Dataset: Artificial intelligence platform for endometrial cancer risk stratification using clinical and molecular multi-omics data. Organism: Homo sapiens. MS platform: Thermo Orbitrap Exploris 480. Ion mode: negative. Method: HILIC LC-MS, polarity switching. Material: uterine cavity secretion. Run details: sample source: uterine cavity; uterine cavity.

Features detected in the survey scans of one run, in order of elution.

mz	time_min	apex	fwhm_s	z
830.497	3.53	6.6e5	7	1
319.033	3.53	6.3e5	6	-
296.100	3.53	5.3e5	10	-
943.506	3.53	5.2e5	5	1
907.534	3.53	4.5e5	5	-
81.046	3.53	4.4e5	35	-
112.004	3.53	4.0e5	38	-
514.284	3.53	3.8e5	12	-
98.021	3.53	3.7e5	26	-
293.066	3.53	3.6e5	5	-
98.507	3.53	3.4e5	4	-
232.995	3.53	3.0e5	5	-
457.249	3.53	3.0e5	3	-
602.346	3.54	2.1e6	4	1
490.330	3.54	1.2e6	6	1
536.253	3.54	7.3e5	5	-
98.395	3.54	6.4e5	5	-
747.496	3.54	5.5e5	6	1
114.020	3.54	5.4e5	46	-
206.155	3.54	4.6e5	29	-
871.532	3.54	4.1e5	5	-
606.377	3.54	4.1e5	3	-
158.046	3.54	3.9e5	15	-
256.117	3.54	3.8e5	10	-
446.291	3.54	3.6e5	7	-
177.067	3.54	3.3e5	7	-
92.726	3.54	3.1e5	3	-
514.307	3.54	3.0e5	5	-
585.353	3.54	2.7e5	6	-
808.512	3.55	1.7e6	5	1
881.518	3.55	1.7e6	5	1
514.183	3.55	8.8e5	7	-
723.496	3.55	5.9e5	7	1
142.051	3.55	5.7e5	7	-
215.033	3.55	5.0e5	9	-
96.009	3.55	3.0e5	29	-
538.351	3.57	1.0e6	5	1
73.029	3.57	8.9e5	45	-
522.274	3.57	8.8e5	5	-
526.361	3.57	6.4e5	6	-
782.497	3.57	4.7e5	7	-
538.247	3.57	3.0e5	4	-
158.939	3.57	3.0e5	33	-
445.213	3.57	2.6e5	5	-
812.538	3.58	1.1e6	7	1
806.497	3.58	9.2e5	5	1
182.046	3.58	3.8e5	6	-
265.075	3.58	3.1e5	8	-
122.025	3.58	2.7e5	21	-
115.040	3.59	1.8e6	7	-
146.028	3.59	1.6e6	7	-
70.030	3.59	1.2e6	12	-
390.006	3.59	9.5e5	3	-
156.991	3.59	8.7e5	32	-
488.315	3.59	7.7e5	5	-
520.257	3.59	5.1e5	4	1
131.035	3.59	4.8e5	13	-
156.030	3.59	4.3e5	5	-
734.425	3.59	4.2e5	9	-
123.033	3.59	4.1e5	6	-
188.056	3.59	3.5e5	7	-
324.182	3.59	3.3e5	6	-
233.103	3.59	2.9e5	7	-
162.003	3.59	2.7e5	9	-
255.114	3.60	2.1e6	11	-
285.207	3.60	1.6e6	9	1
504.283	3.60	1.1e6	7	1
113.024	3.60	9.0e5	27	-
283.191	3.60	5.3e5	9	-
576.440	3.60	4.9e5	5	-
204.028	3.60	4.5e5	6	-
203.987	3.60	3.0e5	5	-
552.309	3.61	1.3e6	5	1
861.547	3.61	1.2e6	6	1
450.299	3.61	1.0e6	5	1
534.357	3.61	7.5e5	5	-
788.543	3.61	6.8e5	7	-
327.233	3.61	4.7e5	7	-
209.067	3.61	4.0e5	7	-
641.360	3.61	3.6e5	5	-
348.193	3.61	3.0e5	5	-
378.203	3.61	2.8e5	7	-
786.529	3.62	8.5e5	6	1
101.061	3.62	8.5e5	42	-
245.086	3.62	7.4e5	17	-
312.823	3.62	5.6e5	42	-
225.087	3.62	5.1e5	8	-
628.360	3.62	4.5e5	3	-
317.172	3.62	3.0e5	5	-
646.204	3.62	2.9e5	5	-
784.512	3.62	2.8e5	5	-
630.376	3.62	2.7e5	3	-
344.201	3.62	2.6e5	7	-
558.334	3.63	3.1e6	5	1
626.346	3.63	1.4e6	5	1
269.151	3.63	1.0e6	6	-
608.393	3.63	6.7e5	5	-
460.283	3.63	6.5e5	5	-
621.388	3.63	5.3e5	5	-
518.286	3.63	4.2e5	5	-
489.239	3.63	3.7e5	6	-
548.408	3.63	3.5e5	4	-
374.172	3.63	3.2e5	13	-
314.103	3.63	3.1e5	5	-
161.011	3.63	3.1e5	11	-
959.646	3.63	3.0e5	7	-
305.249	3.63	3.0e5	9	-
574.211	3.63	2.7e5	3	-
760.511	3.63	2.7e5	6	-
103.040	3.64	3.9e6	9	-
99.028	3.64	2.0e6	37	-
321.136	3.64	1.4e6	7	1
243.018	3.64	1.3e6	7	-
530.324	3.64	1.1e6	5	1
171.139	3.64	8.9e5	5	-
532.340	3.64	7.6e5	5	1
494.242	3.64	7.2e5	5	1
457.266	3.64	5.9e5	7	-
184.061	3.64	4.8e5	12	-
217.966	3.64	4.8e5	15	-
365.124	3.64	4.2e5	15	-
124.040	3.64	4.1e5	9	-
597.235	3.64	3.5e5	11	-
535.360	3.64	3.0e5	5	-
1003.670	3.64	2.8e5	3	-
177.991	3.64	2.7e5	29	-
281.248	3.65	3.8e6	19	1
602.346	3.65	3.3e6	5	1
262.093	3.65	3.3e6	14	1
229.156	3.65	2.4e6	7	1
556.318	3.65	1.5e6	5	-
604.362	3.65	1.1e6	5	1
74.025	3.65	8.1e5	76	-
606.378	3.65	6.9e5	5	1
437.268	3.65	4.1e5	3	-
428.259	3.65	3.7e5	3	-
585.353	3.65	3.6e5	4	-
619.372	3.65	3.1e5	3	-
361.125	3.65	2.9e5	10	-
957.631	3.65	2.9e5	5	-
249.098	3.65	2.7e5	8	-
523.304	3.65	2.7e5	4	-
443.287	3.66	1.6e6	7	1
341.244	3.66	1.2e6	7	1
568.362	3.66	9.8e5	6	1
154.051	3.66	9.5e5	15	-
301.070	3.66	8.0e5	16	-
497.276	3.66	7.5e5	10	-
360.159	3.66	6.1e5	6	-
566.346	3.66	3.4e5	4	-
552.283	3.66	3.3e5	7	-
183.027	3.66	3.1e5	14	-
1001.655	3.66	2.9e5	4	-
160.007	3.67	3.6e6	17	-
494.325	3.67	9.0e5	7	1
186.056	3.67	7.5e5	6	-
399.261	3.67	6.9e5	7	-
218.093	3.67	4.0e5	5	-
166.051	3.67	2.6e5	7	-
279.233	3.69	3.4e6	36	1
554.302	3.69	1.1e6	4	1
142.066	3.69	9.1e5	6	-
435.252	3.69	6.5e5	5	-
169.123	3.69	4.1e5	7	-
110.061	3.69	4.1e5	19	-
115.076	3.69	3.3e5	28	-
612.305	3.69	3.1e5	3	-
82.030	3.69	3.0e5	12	-
331.264	3.69	2.9e5	4	-
593.357	3.70	1.0e6	5	1
655.340	3.70	4.4e5	6	-
247.112	3.70	3.7e5	5	-
1021.622	3.70	3.0e5	3	-
269.249	3.70	3.0e5	23	-
494.361	3.71	7.7e5	5	-
152.072	3.71	7.3e5	9	-
636.349	3.71	7.2e5	4	-
495.273	3.71	6.6e5	5	-
340.188	3.71	6.0e5	5	-
130.087	3.71	5.3e5	10	-
254.034	3.71	4.2e5	8	-
170.082	3.71	3.0e5	11	-
127.051	3.71	2.9e5	25	-
303.233	3.72	1.9e6	5	1
492.346	3.72	1.5e6	5	1
566.382	3.72	1.2e6	5	1
552.331	3.72	1.1e6	5	1
540.330	3.72	9.8e5	6	1
70.030	3.72	8.5e5	7	-
409.236	3.72	8.4e5	5	-
995.609	3.72	7.9e5	4	1
975.641	3.72	7.3e5	3	1
582.281	3.72	7.0e5	5	-
558.237	3.72	6.4e5	5	-
116.018	3.72	6.0e5	15	-
568.397	3.72	5.7e5	5	-
327.233	3.72	5.5e5	5	-
1019.608	3.72	4.5e5	3	1
1049.678	3.72	3.7e5	3	1
499.291	3.72	3.6e5	5	-
465.249	3.72	3.5e5	10	-
537.331	3.72	3.2e5	3	-
491.239	3.72	3.2e5	5	-
100.029	3.72	3.1e5	20	-
502.295	3.73	3.1e6	5	1
413.277	3.73	1.1e6	7	-
423.108	3.73	6.0e5	14	1
973.625	3.73	5.5e5	3	1
485.092	3.73	5.1e5	6	-
210.017	3.73	4.8e5	13	-
743.409	3.73	3.1e5	3	-
364.188	3.73	2.7e5	12	-
250.951	3.74	9.9e5	7	-
562.313	3.74	5.5e5	5	-
203.050	3.74	3.2e5	9	-
101.024	3.75	3.8e6	7	-
540.367	3.75	1.8e6	5	1
466.295	3.75	9.2e5	6	1
219.039	3.75	7.6e5	17	-
596.305	3.75	5.9e5	5	-
560.297	3.75	5.5e5	5	1
152.023	3.75	4.5e5	7	-
108.020	3.75	4.0e5	7	-
344.219	3.75	3.3e5	7	-
300.193	3.75	3.1e5	6	-
498.262	3.76	7.9e5	5	-
536.253	3.76	7.4e5	5	1
269.130	3.76	3.7e5	6	-
144.067	3.78	3.3e6	6	1
466.330	3.78	3.1e6	5	1
345.146	3.78	4.9e5	11	-
526.316	3.78	4.2e5	5	-
116.072	3.78	4.0e5	8	-
216.981	3.78	3.6e5	5	-
196.038	3.78	2.9e5	7	-
615.314	3.78	2.9e5	6	-
158.082	3.79	1.1e6	6	-
245.139	3.79	3.8e5	8	-
534.281	3.79	3.6e5	7	1
474.262	3.79	2.9e5	11	-
326.092	3.80	2.8e5	15	-
534.237	3.80	2.7e5	5	-
344.017	3.80	2.7e5	18	-
450.263	3.81	1.3e6	5	1
143.108	3.81	4.8e5	7	-
510.237	3.81	4.3e5	5	1
275.104	3.82	1.9e6	5	1
103.040	3.82	1.7e6	3	-
252.088	3.82	1.2e6	5	1
340.188	3.84	1.8e6	6	1
438.299	3.84	1.1e6	5	1
235.082	3.84	3.7e5	7	-
98.027	3.85	4.8e5	5	-
349.077	3.86	1.3e6	3	-
388.087	3.86	3.4e5	4	-
325.032	3.89	2.2e6	8	1
598.372	3.89	4.0e5	7	1
524.336	3.89	3.3e5	4	-
135.031	3.90	1.5e6	9	-
210.038	3.90	9.0e5	4	-
573.110	3.90	8.3e5	6	1
303.050	3.90	6.0e5	7	-
405.214	3.90	4.2e5	5	-
557.136	3.91	1.8e6	6	1
171.027	3.91	1.7e6	18	-
215.140	3.91	7.4e5	6	-
615.095	3.91	6.9e5	7	-
194.049	3.91	6.6e5	7	-
631.069	3.91	5.0e5	6	-
379.087	3.92	2.7e6	6	1
352.051	3.92	1.1e6	7	-
341.006	3.92	4.4e5	7	-
395.061	3.94	8.5e5	5	-
601.355	3.94	4.3e5	7	-
584.357	3.94	4.2e5	5	-
210.077	3.94	2.7e5	6	-
222.011	3.95	1.1e6	9	-
345.059	3.95	3.9e5	17	-
84.046	3.95	3.3e5	10	-
186.046	3.96	3.4e6	8	-
71.014	3.96	2.5e6	8	-
119.035	3.96	1.5e6	13	-
219.019	3.96	1.3e6	7	-
243.968	3.96	7.7e5	7	-
300.193	3.96	4.1e5	5	-
99.926	3.96	3.3e5	11	-
191.038	3.96	3.2e5	6	-
115.021	3.96	2.8e5	7	-
217.012	3.97	3.3e6	8	-
263.059	3.97	1.7e6	5	-
111.020	3.97	1.5e6	7	-
262.025	3.97	7.0e5	5	-
148.991	3.97	5.6e5	7	-
146.983	3.97	4.5e5	10	-
155.010	3.97	4.3e5	5	-
197.808	3.97	4.0e5	8	-
600.351	3.98	1.0e6	7	-
496.304	3.98	9.4e5	8	-
298.990	3.98	7.2e5	9	-
313.052	3.98	3.0e5	8	-
174.023	4.00	3.8e5	9	-
92.032	4.00	3.6e5	7	-
89.030	4.01	1.9e6	7	-
208.061	4.01	1.0e6	7	-
91.031	4.01	3.2e5	3	-
330.203	4.01	3.1e5	16	-
260.000	4.02	5.2e5	7	-
422.075	4.02	2.6e5	7	-
570.341	4.03	7.9e5	10	-
100.934	4.03	6.1e5	12	-
189.971	4.03	5.8e5	9	-
129.019	4.03	4.1e5	9	-
99.009	4.03	3.4e5	8	-
341.036	4.03	2.9e5	9	-
197.130	4.05	7.9e5	5	-
145.062	4.05	4.9e5	5	-
308.187	4.05	2.7e5	4	-
135.895	4.05	2.7e5	4	-
244.026	4.06	2.2e6	8	-
287.014	4.06	1.2e6	7	1
216.990	4.06	6.4e5	9	-
407.280	4.06	6.2e5	7	1
257.060	4.06	5.4e5	6	-
169.062	4.06	4.7e5	34	-
626.367	4.06	2.8e5	7	-
141.017	4.07	4.1e6	4	-
214.015	4.07	5.6e5	5	-
399.261	4.07	3.6e5	5	-
160.062	4.09	4.6e5	8	-
146.966	4.12	3.7e5	45	-
215.054	4.13	1.1e6	7	1
104.043	4.13	8.8e5	4	-
240.099	4.13	5.9e5	19	-
598.336	4.13	3.6e5	7	1
115.076	4.13	3.4e5	9	-
91.029	4.14	6.6e5	5	-
176.002	4.14	4.2e5	9	-
200.061	4.14	3.0e5	7	-
155.046	4.15	8.8e5	7	-
100.023	4.15	6.9e5	29	-
101.024	4.16	2.9e6	3	-
99.009	4.16	5.8e5	7	-
174.017	4.16	4.4e5	7	-
201.058	4.17	1.2e6	7	-
129.019	4.17	1.1e6	7	-
185.043	4.18	6.5e5	7	-
642.362	4.18	5.2e5	8	1
255.114	4.18	4.0e5	6	1
259.076	4.19	6.0e5	5	1
662.331	4.19	5.4e5	7	1
149.046	4.19	4.9e5	15	-
143.046	4.19	2.6e5	14	-
235.039	4.21	5.1e5	6	-
640.347	4.21	5.0e5	8	1
103.043	4.21	2.7e5	8	-
263.628	4.22	1.2e6	5	2
528.264	4.22	5.0e5	5	1
145.008	4.22	3.3e5	16	-
257.043	4.23	3.3e5	17	-
371.230	4.24	5.1e5	5	1
99.009	4.26	2.7e5	8	-
614.331	4.26	2.7e5	7	1
109.041	4.27	1.1e6	40	-
201.125	4.27	3.2e5	5	-
188.021	4.27	2.8e5	7	-
171.078	4.27	2.7e5	13	-
568.268	4.28	1.9e6	6	1
261.125	4.28	1.1e6	5	1
229.012	4.28	5.1e5	6	-
215.067	4.28	4.7e5	11	-
231.027	4.28	4.4e5	7	-
570.284	4.28	3.5e5	6	-
481.237	4.28	3.3e5	6	1
243.062	4.30	2.9e6	8	-
134.047	4.30	2.5e6	76	-
257.176	4.30	6.9e5	7	1
342.019	4.30	5.6e5	20	1
121.030	4.30	5.2e5	10	-
245.086	4.30	4.9e5	19	-
231.135	4.30	4.6e5	6	-
86.007	4.30	3.8e5	12	-
544.268	4.31	2.5e6	6	1
457.236	4.31	4.8e5	5	1
255.160	4.31	4.8e5	8	-
524.300	4.32	3.3e6	6	1
242.078	4.32	7.9e5	8	1
437.268	4.32	7.2e5	6	1
546.282	4.32	6.0e5	6	1
435.252	4.32	5.5e5	6	1
153.031	4.32	3.8e5	9	-
522.284	4.33	2.5e6	6	1
73.030	4.33	2.1e6	8	1
151.061	4.33	9.2e5	8	1
154.051	4.33	5.9e5	21	-
244.066	4.33	3.1e5	7	-
581.241	4.34	1.3e6	5	1
520.268	4.35	4.3e5	6	1
390.006	4.36	9.9e5	5	1
183.114	4.36	6.0e5	5	-
110.061	4.36	3.0e5	21	-
